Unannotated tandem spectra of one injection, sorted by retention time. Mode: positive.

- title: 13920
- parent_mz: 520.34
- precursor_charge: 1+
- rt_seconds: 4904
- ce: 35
183.96 / 999
502.32 / 652
345.17 / 71

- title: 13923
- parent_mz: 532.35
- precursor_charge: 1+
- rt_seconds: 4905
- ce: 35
353.24 / 999
514.48 / 512
261.27 / 197
497.24 / 175
515.24 / 135
335.33 / 120
479.07 / 93
282.28 / 79
500.41 / 66
366.58 / 49
369.29 / 44
337.45 / 37
489.24 / 33
243.24 / 32
444.58 / 30
523.36 / 28
269.19 / 27
405.66 / 26
464.82 / 26
295.18 / 25
224.97 / 24
436.02 / 24
404.93 / 24
238.92 / 23
359.58 / 21
351.21 / 21

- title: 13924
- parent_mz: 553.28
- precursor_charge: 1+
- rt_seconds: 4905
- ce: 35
534.57 / 999
535.41 / 628
398.42 / 249
349.59 / 182
435.19 / 179
430.14 / 157
455.21 / 145
544.82 / 144
394.99 / 104
426.56 / 102
317.22 / 97
543.91 / 96
469.36 / 92
376.98 / 91
511.68 / 90
433.45 / 82
438.05 / 81
485.27 / 79
525.48 / 68
363.27 / 67
520.24 / 64
479.31 / 64
383.49 / 64
343.22 / 63
457.22 / 62
491.35 / 60
506.86 / 60
351.23 / 60

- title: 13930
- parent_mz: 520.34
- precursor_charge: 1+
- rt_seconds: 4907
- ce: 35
183.98 / 999
502.34 / 621
345.15 / 21

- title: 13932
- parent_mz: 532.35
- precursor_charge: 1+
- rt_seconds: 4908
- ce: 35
353.15 / 999
514.66 / 528
335.25 / 295
497.36 / 187
261.15 / 139
423.03 / 131
282.37 / 113
500.34 / 97
405.38 / 88
243.26 / 77
338.87 / 70
458.42 / 46
488.51 / 43
440.46 / 41
532.08 / 39
309.28 / 35
386.95 / 34
496.52 / 33
469.15 / 31
460.26 / 30
472.48 / 27
159.17 / 27
214.97 / 26
281.17 / 26
489.12 / 26
169.07 / 25
360.38 / 24
441.23 / 22

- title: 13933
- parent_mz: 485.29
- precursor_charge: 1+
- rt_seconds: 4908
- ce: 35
467.20 / 999
197.28 / 218
353.27 / 164
357.58 / 151
343.18 / 140
431.41 / 121
225.26 / 112
435.94 / 105
344.15 / 92
414.01 / 90
279.26 / 87
468.39 / 77
243.16 / 75
453.19 / 68
340.66 / 68
421.32 / 68
277.30 / 65
449.54 / 62
297.30 / 62
216.36 / 61
292.03 / 61
266.87 / 55
313.37 / 52
187.03 / 52
398.52 / 47
427.31 / 47
146.24 / 45
362.15 / 43

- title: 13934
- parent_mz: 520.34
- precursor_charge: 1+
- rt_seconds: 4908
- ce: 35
183.98 / 999
503.31 / 804
185.04 / 272
345.17 / 139

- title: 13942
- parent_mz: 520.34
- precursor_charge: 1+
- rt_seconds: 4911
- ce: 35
183.95 / 999
502.33 / 612

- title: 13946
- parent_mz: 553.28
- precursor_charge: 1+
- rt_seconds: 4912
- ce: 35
534.85 / 999
317.16 / 907
535.50 / 904
479.64 / 400
472.35 / 387
495.24 / 313
419.17 / 288
377.11 / 266
296.47 / 250
308.20 / 241
275.06 / 240
516.69 / 239
164.63 / 235
467.43 / 189
169.07 / 176
536.99 / 172
331.10 / 168
507.36 / 167
306.18 / 160
337.46 / 146
340.15 / 146
258.34 / 144
294.90 / 143
453.14 / 141
503.25 / 137
293.08 / 128
443.11 / 126
517.38 / 120

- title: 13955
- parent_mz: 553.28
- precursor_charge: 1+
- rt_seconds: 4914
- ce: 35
535.20 / 999
509.01 / 869
317.31 / 789
481.31 / 704
427.01 / 502
341.09 / 501
292.83 / 462
468.97 / 430
517.35 / 420
536.11 / 400
350.27 / 370
391.16 / 352
340.10 / 350
451.15 / 328
453.50 / 241
506.80 / 215
274.86 / 187
265.85 / 187
175.04 / 185
480.59 / 185
338.92 / 164
497.42 / 144
486.39 / 144
467.23 / 134
327.38 / 113
389.38 / 113
337.03 / 103
475.53 / 103

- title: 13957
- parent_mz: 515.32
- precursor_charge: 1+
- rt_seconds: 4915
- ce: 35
497.39 / 999
437.29 / 604
353.42 / 416
479.47 / 383
371.14 / 326
423.31 / 237
401.30 / 198
419.29 / 171
377.43 / 142
309.41 / 127
461.71 / 101
319.20 / 93
173.27 / 93
395.03 / 86
375.37 / 82
405.23 / 78
365.44 / 64
469.28 / 57
252.70 / 56
329.01 / 55
273.45 / 52
330.39 / 48
261.19 / 48
197.26 / 47
300.12 / 43
333.05 / 39
486.66 / 35
180.94 / 33

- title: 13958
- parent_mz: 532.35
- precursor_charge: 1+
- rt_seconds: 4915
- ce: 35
277.07 / 999
354.24 / 374
453.31 / 169
262.18 / 156
353.09 / 155
498.25 / 146
406.22 / 112
388.14 / 108
515.31 / 107
515.96 / 97
424.22 / 62
275.07 / 54
284.15 / 53
336.25 / 47
243.21 / 43
335.22 / 43
317.24 / 41
196.12 / 39
516.59 / 35
480.33 / 33
369.82 / 31
293.08 / 28
370.44 / 27
268.13 / 27
514.65 / 26
282.15 / 26
395.33 / 25
341.19 / 25

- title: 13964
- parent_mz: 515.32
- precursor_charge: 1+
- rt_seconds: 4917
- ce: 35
497.29 / 999
353.26 / 334
371.08 / 323
419.38 / 297
461.35 / 178
479.23 / 171
405.20 / 150
395.24 / 127
437.33 / 114
443.63 / 73
449.36 / 65
423.28 / 63
261.16 / 60
243.17 / 57
377.55 / 53
387.57 / 51
335.39 / 47
285.43 / 38
337.29 / 36
303.33 / 33
466.29 / 32
211.16 / 24
363.22 / 23
349.26 / 20
351.21 / 20

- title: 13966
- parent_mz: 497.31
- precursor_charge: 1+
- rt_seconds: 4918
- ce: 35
335.26 / 999
479.22 / 723
443.36 / 350
461.37 / 309
369.27 / 234
351.19 / 204
405.33 / 198
261.23 / 175
387.37 / 136
333.29 / 112
243.17 / 107
173.01 / 100
425.25 / 84
327.26 / 78
315.33 / 77
303.15 / 75
345.31 / 73
317.24 / 69
419.25 / 65
159.08 / 64
301.29 / 62
363.29 / 61
323.33 / 55
377.24 / 53
259.13 / 52
341.26 / 50
389.32 / 50
183.08 / 50

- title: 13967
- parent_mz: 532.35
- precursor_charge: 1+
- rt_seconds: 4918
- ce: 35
277.17 / 999
354.21 / 996
353.10 / 560
515.85 / 449
498.21 / 376
515.24 / 220
406.24 / 215
262.21 / 171
336.34 / 123
424.42 / 113
388.21 / 112
335.24 / 110
261.16 / 106
244.11 / 93
196.14 / 92
525.42 / 87
405.38 / 72
387.40 / 64
317.39 / 56
480.29 / 54
497.51 / 48
370.32 / 48
453.38 / 45
268.15 / 45
516.57 / 41
243.17 / 36
296.06 / 35
504.33 / 28

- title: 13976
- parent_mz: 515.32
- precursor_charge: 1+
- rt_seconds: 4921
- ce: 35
497.35 / 999
437.36 / 317
353.15 / 310
479.35 / 277
371.11 / 213
461.35 / 186
423.33 / 123
395.27 / 122
405.05 / 97
419.33 / 96
377.35 / 56
443.22 / 48
387.17 / 47
261.44 / 31
335.29 / 30
405.69 / 27
375.64 / 24
263.01 / 22
401.32 / 22
363.07 / 21
195.05 / 21
327.21 / 20

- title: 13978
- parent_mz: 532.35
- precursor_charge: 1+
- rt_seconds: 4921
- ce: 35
354.19 / 999
498.29 / 492
515.83 / 470
353.22 / 315
406.31 / 308
424.26 / 256
262.19 / 193
370.30 / 153
277.19 / 140
388.34 / 140
423.41 / 133
352.58 / 118
261.17 / 104
514.83 / 97
336.24 / 93
405.20 / 88
387.39 / 71
497.41 / 64
335.31 / 59
244.30 / 57
243.50 / 40
351.39 / 34
342.24 / 31
462.18 / 21

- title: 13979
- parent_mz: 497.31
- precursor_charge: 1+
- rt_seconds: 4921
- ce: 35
335.23 / 999
479.29 / 748
443.38 / 402
461.36 / 363
405.27 / 328
369.21 / 296
351.35 / 246
261.16 / 243
387.21 / 202
243.19 / 197
303.36 / 122
317.24 / 101
315.34 / 101
159.03 / 100
187.07 / 96
333.38 / 91
377.28 / 89
199.16 / 86
345.20 / 83
173.10 / 82
425.36 / 76
337.31 / 75
341.36 / 75
185.14 / 74
170.98 / 70
285.34 / 69
259.14 / 67
289.28 / 67

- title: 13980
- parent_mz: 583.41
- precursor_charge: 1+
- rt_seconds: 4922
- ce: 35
491.30 / 999
221.00 / 127
565.49 / 117
425.31 / 108
399.44 / 51
385.30 / 42
477.39 / 40
377.25 / 36
209.17 / 26
203.12 / 26
547.50 / 25
364.30 / 24
247.09 / 23
375.31 / 21

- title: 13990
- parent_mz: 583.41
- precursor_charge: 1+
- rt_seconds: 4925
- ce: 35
491.34 / 999
565.36 / 145
221.06 / 127
425.37 / 96
399.42 / 59
377.24 / 53
477.41 / 44
385.33 / 41
375.26 / 37
209.05 / 31
207.09 / 31
364.26 / 29
357.40 / 26
275.10 / 23
547.41 / 23
235.20 / 23
359.39 / 22
263.27 / 21
203.07 / 21
247.26 / 20

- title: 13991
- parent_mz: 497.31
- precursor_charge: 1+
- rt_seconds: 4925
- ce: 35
335.20 / 999
479.23 / 576
405.27 / 498
443.28 / 399
461.36 / 322
351.32 / 254
369.34 / 233
387.29 / 213
261.19 / 187
423.25 / 114
333.34 / 112
317.16 / 103
243.25 / 99
173.07 / 98
377.29 / 95
303.26 / 90
241.06 / 85
315.33 / 83
345.20 / 81
419.34 / 80
183.04 / 79
337.35 / 78
327.17 / 77
363.23 / 76
159.03 / 75
275.28 / 70
279.31 / 69
341.23 / 69

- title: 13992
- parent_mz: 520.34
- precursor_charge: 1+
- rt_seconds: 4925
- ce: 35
183.98 / 999
504.46 / 913
184.97 / 370
186.03 / 281
503.78 / 122
502.39 / 44
346.11 / 28

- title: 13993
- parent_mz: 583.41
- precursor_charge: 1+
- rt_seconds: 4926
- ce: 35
491.33 / 999
492.36 / 319
565.37 / 307
221.03 / 227
425.31 / 137
566.40 / 127
377.28 / 99
385.25 / 69
477.35 / 68
399.37 / 68
209.09 / 55
509.31 / 50
375.26 / 49
364.30 / 47
247.13 / 42
207.09 / 38
235.08 / 38
203.06 / 38
359.24 / 36
426.36 / 35
547.41 / 35
443.44 / 34
175.12 / 34
261.15 / 33
222.10 / 31
478.39 / 31
285.12 / 29
305.06 / 29

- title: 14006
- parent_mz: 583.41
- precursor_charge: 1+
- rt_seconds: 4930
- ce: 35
491.33 / 999
565.36 / 144
221.01 / 131
425.32 / 107
399.38 / 56
477.38 / 50
364.28 / 39
385.38 / 36
547.47 / 32
377.28 / 31
375.34 / 27
261.14 / 25
207.03 / 24
203.00 / 23
430.36 / 21
209.02 / 21

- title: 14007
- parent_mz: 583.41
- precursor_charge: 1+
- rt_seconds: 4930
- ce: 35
491.35 / 999
565.38 / 277
492.44 / 223
221.10 / 171
425.35 / 129
566.35 / 115
377.25 / 93
477.32 / 81
385.34 / 49
375.28 / 48
399.33 / 48
247.21 / 45
207.12 / 40
209.19 / 40
364.30 / 37
547.45 / 36
509.40 / 35
249.19 / 34
359.35 / 32
287.21 / 30
357.32 / 28
430.31 / 28
235.12 / 27
443.39 / 26
183.07 / 25
403.35 / 25
275.24 / 24
426.37 / 24

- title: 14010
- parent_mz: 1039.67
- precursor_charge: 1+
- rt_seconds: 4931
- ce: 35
520.27 / 999
502.34 / 361
703.33 / 132
534.41 / 52
980.39 / 27

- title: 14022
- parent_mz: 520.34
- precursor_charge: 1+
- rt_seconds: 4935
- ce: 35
183.94 / 999
502.35 / 579

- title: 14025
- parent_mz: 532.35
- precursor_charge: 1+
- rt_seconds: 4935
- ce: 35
405.33 / 999
497.15 / 873
423.33 / 567
387.24 / 442
369.33 / 344
335.33 / 339
352.99 / 120
514.33 / 113
351.36 / 72
319.25 / 51
243.18 / 48
303.23 / 40
515.33 / 38
282.09 / 35
339.22 / 35
327.18 / 32
359.35 / 32
261.26 / 30
277.27 / 30
317.17 / 30
198.03 / 29
253.48 / 29
363.12 / 28
279.32 / 27
299.27 / 26
250.96 / 25
154.97 / 25
313.51 / 23

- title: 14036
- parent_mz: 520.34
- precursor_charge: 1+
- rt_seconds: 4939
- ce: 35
183.96 / 999
502.33 / 593

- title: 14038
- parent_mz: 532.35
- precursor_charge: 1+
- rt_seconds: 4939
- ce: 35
405.19 / 999
423.29 / 774
497.20 / 659
387.30 / 564
369.30 / 365
335.43 / 258
351.16 / 107
353.31 / 80
515.30 / 51
277.28 / 51
514.42 / 50
261.37 / 42
315.24 / 35
363.36 / 34
341.12 / 33
327.45 / 29
357.32 / 27
307.24 / 26
282.41 / 26
236.99 / 26
325.18 / 25
523.85 / 23
241.31 / 23
359.19 / 21
159.12 / 21
265.11 / 21

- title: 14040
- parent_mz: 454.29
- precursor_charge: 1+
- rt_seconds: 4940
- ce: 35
313.30 / 999
436.16 / 67

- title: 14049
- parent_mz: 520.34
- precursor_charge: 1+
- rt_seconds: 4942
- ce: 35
183.97 / 999
502.35 / 623

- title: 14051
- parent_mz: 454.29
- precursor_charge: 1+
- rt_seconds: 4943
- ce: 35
313.30 / 999
436.22 / 50

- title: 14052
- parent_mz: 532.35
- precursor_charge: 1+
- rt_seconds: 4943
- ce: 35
405.29 / 999
497.24 / 891
423.15 / 867
387.30 / 485
369.34 / 413
335.40 / 150
351.19 / 103
353.27 / 92
333.25 / 82
315.28 / 61
327.27 / 53
277.26 / 46
514.49 / 46
515.18 / 44
341.23 / 42
301.17 / 39
303.36 / 39
261.27 / 36
291.18 / 32
323.30 / 31
345.26 / 29
295.28 / 27
289.26 / 25
208.97 / 24
287.20 / 23
313.10 / 22
253.17 / 20

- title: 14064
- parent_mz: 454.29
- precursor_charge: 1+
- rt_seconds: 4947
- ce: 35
313.21 / 999
436.10 / 48

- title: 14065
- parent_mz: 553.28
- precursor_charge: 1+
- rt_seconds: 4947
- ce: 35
535.24 / 999
534.40 / 641
376.24 / 517
507.06 / 439
464.81 / 420
524.56 / 331
521.32 / 284
236.78 / 277
368.86 / 274
409.33 / 241
493.41 / 198
293.04 / 191
479.03 / 180
455.51 / 162
285.42 / 153
517.15 / 139
480.97 / 136
180.91 / 129
303.13 / 127
298.89 / 127
275.12 / 123
405.33 / 115
471.14 / 112
281.06 / 111
381.13 / 107
262.51 / 105
449.34 / 104
495.48 / 102

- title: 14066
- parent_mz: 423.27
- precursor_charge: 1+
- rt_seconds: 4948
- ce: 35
405.18 / 999
387.23 / 364
369.32 / 266
351.21 / 110
261.24 / 61
259.21 / 58
277.19 / 52
303.26 / 50
345.49 / 38
249.13 / 36
301.17 / 33
295.25 / 31
279.27 / 28
333.27 / 28
291.33 / 27
289.15 / 24
321.24 / 24
241.22 / 23
146.96 / 21
315.22 / 21

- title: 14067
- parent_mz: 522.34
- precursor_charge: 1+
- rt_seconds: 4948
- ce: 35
183.95 / 999
504.41 / 960
184.96 / 436
186.01 / 298
347.05 / 132
346.05 / 123
345.08 / 63
502.25 / 51

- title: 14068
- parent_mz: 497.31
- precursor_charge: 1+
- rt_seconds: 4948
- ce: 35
405.28 / 999
479.28 / 698
335.22 / 276
387.35 / 275
369.29 / 220
315.30 / 218
261.13 / 214
337.34 / 210
461.26 / 192
377.37 / 171
423.30 / 167
443.34 / 165
319.33 / 147
303.31 / 146
243.08 / 140
159.02 / 122
341.26 / 101
279.22 / 97
351.28 / 95
245.27 / 91
327.15 / 88
306.92 / 87
186.92 / 79
313.47 / 79
317.35 / 78
199.22 / 77
185.13 / 76
353.20 / 76

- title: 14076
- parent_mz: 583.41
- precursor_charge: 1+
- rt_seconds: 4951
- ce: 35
491.30 / 999
565.29 / 226
221.10 / 133
425.31 / 114
399.33 / 100
477.38 / 71
385.36 / 63
547.51 / 41
377.37 / 38
209.05 / 36
235.13 / 32
207.09 / 31
438.28 / 30
275.18 / 27
364.29 / 26
375.34 / 25
343.19 / 23
287.18 / 23
357.36 / 20
509.30 / 20
203.01 / 20

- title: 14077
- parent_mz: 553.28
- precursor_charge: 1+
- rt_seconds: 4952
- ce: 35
535.39 / 999
507.16 / 608
275.17 / 478
534.17 / 456
276.27 / 450
479.38 / 405
257.13 / 357
293.10 / 348
299.21 / 335
509.80 / 309
269.99 / 286
390.19 / 276
520.21 / 274
471.22 / 248
483.07 / 236
404.23 / 230
459.57 / 215
337.40 / 207
537.98 / 205
536.46 / 185
433.21 / 183
451.29 / 182
465.10 / 177
407.45 / 176
252.96 / 171
231.36 / 165
204.86 / 160
480.32 / 157

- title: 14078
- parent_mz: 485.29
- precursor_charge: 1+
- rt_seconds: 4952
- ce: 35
466.92 / 999
467.56 / 720
439.67 / 395
297.52 / 262
468.47 / 251
453.95 / 184
425.76 / 163
423.43 / 158
444.32 / 155
422.28 / 140
365.32 / 138
229.10 / 126
222.90 / 126
363.12 / 126
440.36 / 108
457.19 / 108
319.00 / 103
406.98 / 93
175.20 / 89
470.23 / 82
282.27 / 79
385.48 / 77
321.00 / 70
170.27 / 70
291.14 / 66
426.92 / 65
353.14 / 65
186.07 / 61

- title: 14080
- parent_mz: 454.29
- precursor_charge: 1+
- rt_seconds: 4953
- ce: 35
314.26 / 999
313.50 / 253
437.18 / 125
409.11 / 27

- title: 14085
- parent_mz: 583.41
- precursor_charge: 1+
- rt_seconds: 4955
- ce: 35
491.32 / 999
565.37 / 243
221.00 / 130
425.37 / 93
399.32 / 69
477.36 / 58
209.03 / 45
377.27 / 39
385.40 / 38
289.26 / 27
364.21 / 26
359.28 / 25
375.30 / 24
287.08 / 23
357.31 / 23
235.19 / 23
196.88 / 23
249.14 / 22
309.22 / 22
547.50 / 22
211.07 / 22
443.54 / 21

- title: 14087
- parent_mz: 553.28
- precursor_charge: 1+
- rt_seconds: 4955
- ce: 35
535.24 / 999
534.32 / 349
384.86 / 304
506.14 / 208
506.87 / 176
493.30 / 160
181.24 / 158
421.36 / 146
364.88 / 146
465.25 / 144
425.41 / 135
477.36 / 127
459.08 / 124
517.27 / 116
494.85 / 109
381.16 / 109
258.63 / 102
267.38 / 102
205.05 / 96
445.46 / 96
393.59 / 93
397.42 / 84
418.36 / 84
349.07 / 82
407.25 / 79
553.27 / 79
491.26 / 78
441.25 / 78

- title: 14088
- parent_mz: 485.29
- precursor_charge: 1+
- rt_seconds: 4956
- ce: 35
467.28 / 999
314.52 / 272
411.29 / 248
425.18 / 209
457.42 / 199
428.85 / 189
229.36 / 184
353.06 / 180
439.23 / 154
331.24 / 142
456.80 / 140
465.80 / 140
365.33 / 128
297.32 / 124
369.34 / 121
451.62 / 108
179.03 / 101
184.75 / 100
427.48 / 98
425.89 / 98
407.30 / 95
409.12 / 92
336.30 / 92
440.54 / 92
235.22 / 85
253.27 / 80
436.28 / 79
181.18 / 76

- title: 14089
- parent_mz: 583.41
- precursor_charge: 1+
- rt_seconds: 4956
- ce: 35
492.35 / 999
491.39 / 703
566.29 / 280
565.40 / 189
220.97 / 187
426.34 / 120
377.16 / 83
425.38 / 79
206.88 / 54
378.27 / 52
399.40 / 51
375.31 / 49
222.16 / 49
209.21 / 47
477.51 / 47
430.23 / 47
412.45 / 45
365.22 / 44
273.08 / 42
364.25 / 38
548.62 / 38
567.06 / 35
247.24 / 34
283.22 / 33
478.34 / 32
427.36 / 31
443.39 / 31
403.63 / 30

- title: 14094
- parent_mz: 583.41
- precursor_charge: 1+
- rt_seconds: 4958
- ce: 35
491.35 / 999
565.40 / 265
221.15 / 134
425.33 / 104
377.23 / 52
399.46 / 43
477.32 / 42
385.29 / 40
275.16 / 37
209.13 / 35
207.17 / 30
247.13 / 30
375.29 / 28
259.17 / 25
203.13 / 24
261.30 / 22
509.29 / 22
430.35 / 22
364.28 / 20
297.24 / 20
438.37 / 20

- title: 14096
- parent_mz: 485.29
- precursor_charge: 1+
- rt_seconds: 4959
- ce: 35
467.43 / 999
351.20 / 302
468.37 / 296
485.19 / 249
453.15 / 234
184.31 / 223
426.53 / 177
285.31 / 169
317.32 / 167
294.87 / 151
466.41 / 141
461.16 / 140
185.17 / 139
279.28 / 138
470.11 / 126
393.41 / 122
251.09 / 118
332.02 / 113
367.33 / 105
371.22 / 101
217.37 / 101
296.98 / 97
193.05 / 90
423.58 / 90
458.66 / 83
443.53 / 80
427.30 / 68
395.41 / 61

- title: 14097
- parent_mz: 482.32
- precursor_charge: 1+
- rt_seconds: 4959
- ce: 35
464.40 / 999
184.03 / 423

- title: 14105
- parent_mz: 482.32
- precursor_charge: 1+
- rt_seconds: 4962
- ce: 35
464.35 / 999
184.03 / 390

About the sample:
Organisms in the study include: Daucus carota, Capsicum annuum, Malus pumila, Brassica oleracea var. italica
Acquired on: LTQ-FT (Thermo Fisher Scientific)
Sample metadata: tissue: shoot; isolate: KDRI2022_SE62_KP013; organism: Spinacia oleracea
Dataset: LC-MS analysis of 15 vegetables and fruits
